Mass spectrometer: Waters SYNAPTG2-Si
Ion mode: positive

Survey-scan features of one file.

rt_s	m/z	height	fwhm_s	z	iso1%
43	194.117	1.6e3	26	-	-
48	394.836	5.4e3	8	3	50
48	400.829	1.9e3	8	-	-
48	414.843	1.5e3	10	-	-
48	300.118	1.4e3	7	-	-
48	379.683	1.3e3	9	-	-
49	400.160	1.1e4	8	-	-
49	293.814	2.6e3	8	-	-
49	288.142	2.5e3	8	-	-
49	591.755	1.5e3	7	-	-
49	415.496	1.5e3	7	-	-
49	319.649	1.4e3	9	-	-
49	229.714	1.2e3	9	-	-
50	290.896	4.9e3	8	-	-
50	551.768	3.2e3	10	-	-
50	283.811	3.1e3	6	-	-
50	367.676	2.8e3	8	-	-
50	398.256	2.5e3	11	-	-
50	599.235	2.5e3	9	-	-
50	512.193	2.0e3	8	2	43
50	368.669	2.0e3	7	-	-
50	470.223	1.8e3	8	-	-
50	511.691	1.8e3	8	1	49
50	319.398	1.7e3	7	-	-
50	341.797	1.4e3	7	-	-
50	342.171	1.4e3	9	-	-
50	341.464	1.2e3	5	-	-
51	486.737	1.2e4	8	-	-
51	294.142	1.0e4	6	-	-
51	514.227	9.3e3	8	1	26
51	399.825	8.3e3	8	-	-
51	354.376	5.2e3	6	-	-
51	264.384	4.5e3	7	-	-
51	398.417	4.2e3	7	3	49
51	288.802	4.1e3	7	3	51
51	383.788	3.9e3	8	2	36
51	256.881	3.8e3	10	-	-
51	283.890	3.7e3	8	-	-
51	492.242	3.3e3	9	2	30
51	490.223	3.3e3	8	1	47
51	243.370	3.1e3	7	-	-
51	325.485	2.8e3	7	3	37
51	383.454	2.5e3	7	-	-
51	279.387	2.4e3	8	-	-
51	290.134	2.4e3	8	-	-
51	304.143	2.4e3	8	-	-
51	325.008	2.3e3	5	-	-
51	372.517	2.3e3	9	-	-
51	279.132	2.3e3	9	-	-
51	257.132	2.2e3	9	-	-
51	371.839	2.2e3	8	-	-
51	313.478	2.0e3	6	-	-
51	474.231	1.9e3	7	-	-
51	327.405	1.9e3	8	-	-
51	324.729	1.7e3	5	-	-
51	333.658	1.6e3	6	2	43
51	264.633	1.6e3	6	-	-
51	550.249	1.5e3	8	-	-
51	336.153	1.4e3	7	-	-
51	381.515	1.4e3	8	-	-
51	455.712	1.4e3	9	2	62
51	432.701	1.3e3	8	-	-
51	317.820	1.3e3	6	-	-
51	282.388	1.3e3	7	-	-
51	375.166	1.2e3	7	-	-
51	325.311	1.2e3	6	-	-
51	259.879	1.2e3	5	-	-
52	333.156	1.2e4	8	1	6
52	291.145	9.5e3	9	-	-
52	586.777	7.8e3	8	2	66
52	368.510	7.6e3	7	3	48
52	573.412	7.5e3	9	2	43
52	383.522	7.4e3	9	-	-
52	478.226	7.3e3	8	2	38
52	243.120	6.7e3	6	-	-
52	599.738	6.2e3	9	-	-
52	552.262	6.0e3	12	1	16
52	287.891	5.8e3	8	-	-
52	368.172	5.7e3	9	1	31
52	383.953	4.6e3	7	-	-
52	400.495	4.2e3	8	-	-
52	557.773	4.1e3	11	1	24
52	581.291	4.1e3	8	-	-
52	217.096	3.5e3	7	-	-
52	276.635	3.4e3	8	-	-
52	333.491	3.3e3	8	3	33
52	310.638	3.1e3	8	-	-
52	564.266	3.0e3	10	2	67
52	383.626	2.8e3	8	-	-
52	282.887	2.7e3	8	-	-
52	265.464	2.6e3	8	3	36
52	361.173	2.5e3	10	2	35
52	384.114	2.5e3	8	-	-
52	309.148	2.3e3	9	-	-
52	347.157	2.2e3	8	-	-
52	323.152	2.2e3	7	-	-
52	322.902	2.2e3	7	-	-
52	423.697	2.2e3	8	2	39
52	445.182	2.2e3	8	-	-
52	188.084	2.1e3	8	-	-
52	303.814	2.1e3	8	-	-
52	469.714	2.0e3	7	-	-
52	294.392	2.0e3	8	-	-
52	485.994	2.0e3	7	-	-
52	429.529	1.9e3	8	3	67
52	499.232	1.9e3	7	2	43
52	418.201	1.9e3	7	-	-
52	327.652	1.8e3	7	-	-
52	359.162	1.7e3	10	2	44
52	399.484	1.6e3	6	-	-
52	417.525	1.6e3	8	-	-
52	332.154	1.4e3	6	-	-
52	372.846	1.2e3	8	-	-
53	406.204	3.3e3	10	-	-
53	580.786	2.9e3	12	1	41
53	321.152	2.1e3	6	-	-
53	299.479	2.1e3	9	-	-
53	236.446	2.0e3	8	3	54
53	430.199	1.9e3	8	3	70
53	383.074	1.7e3	7	-	-
53	382.969	1.5e3	8	-	-
53	371.169	1.5e3	7	-	-
53	317.154	1.2e3	7	-	-
53	254.792	1.2e3	8	-	-
53	305.149	1.2e3	5	-	-
54	552.762	1.9e3	14	2	52
54	371.680	1.8e3	13	-	-
54	425.528	1.6e3	7	-	-
54	248.123	1.3e3	6	-	-
55	360.172	9.6e3	4	2	28
55	188.759	2.8e3	5	-	-
55	86.059	2.6e3	9	-	-
55	112.074	2.5e3	5	-	-
55	558.273	2.2e3	10	2	46
55	240.450	2.0e3	4	-	-
55	279.636	1.3e3	8	-	-
56	450.197	1.2e4	5	-	-
56	425.437	9.8e3	10	-	-
56	248.453	9.7e3	4	3	29
56	213.103	9.5e3	5	-	-
56	570.276	9.4e3	5	1	20
56	582.483	7.7e3	9	1	18
56	209.097	7.5e3	4	-	-
56	110.059	6.5e3	9	-	-
56	140.071	6.4e3	10	-	-
56	194.762	5.9e3	6	-	-
56	236.113	5.9e3	5	-	-
56	99.044	5.2e3	5	-	-
56	357.170	5.0e3	9	-	-
56	407.299	4.9e3	11	-	-
56	582.549	4.7e3	9	-	-
56	190.107	3.9e3	7	-	-
56	384.181	3.5e3	11	-	-
56	98.059	3.3e3	7	-	-
56	264.596	2.9e3	5	-	-
56	162.076	2.8e3	7	-	-
56	263.608	2.8e3	10	-	-
56	365.168	2.1e3	11	-	-
56	546.258	1.7e3	19	-	-
56	128.070	1.6e3	8	-	-
56	176.459	1.4e3	15	-	-
57	586.272	1.2e4	6	-	-
57	568.260	3.6e3	9	-	-
57	284.633	3.3e3	11	-	-
58	325.630	7.7e3	6	2	36
58	371.155	7.1e3	5	-	-
58	311.116	3.9e3	6	-	-
58	429.158	3.7e3	6	-	-
58	394.836	3.3e3	6	-	-
58	251.609	3.0e3	6	-	-
58	215.084	2.6e3	6	-	-
58	295.619	1.8e3	5	-	-
59	369.620	1.1e4	7	2	26
59	336.613	9.6e3	8	2	55
59	370.602	8.3e3	7	2	62
59	393.604	8.3e3	6	-	-
59	378.590	7.6e3	8	2	65
59	435.580	7.6e3	8	2	65
59	412.168	6.4e3	6	3	69
59	428.592	6.2e3	6	-	-
59	450.161	6.1e3	5	-	-
59	401.593	5.8e3	10	-	-
59	413.589	5.8e3	8	-	-
59	371.602	5.5e3	7	-	-
59	450.829	5.3e3	5	-	-
59	414.591	4.8e3	6	2	57
59	394.604	4.7e3	6	2	32
59	337.613	4.6e3	6	-	-
59	470.577	4.5e3	9	-	-
59	471.581	4.1e3	8	-	-
59	344.602	3.7e3	8	-	-
59	412.578	3.6e3	8	2	54
59	440.151	3.3e3	5	3	61
59	434.827	3.3e3	4	-	-
59	427.504	2.8e3	5	-	-
59	478.569	2.8e3	9	2	72
59	462.579	2.6e3	8	2	62
59	457.821	2.6e3	5	-	-
59	382.585	2.5e3	17	-	-
59	479.572	2.0e3	8	-	-
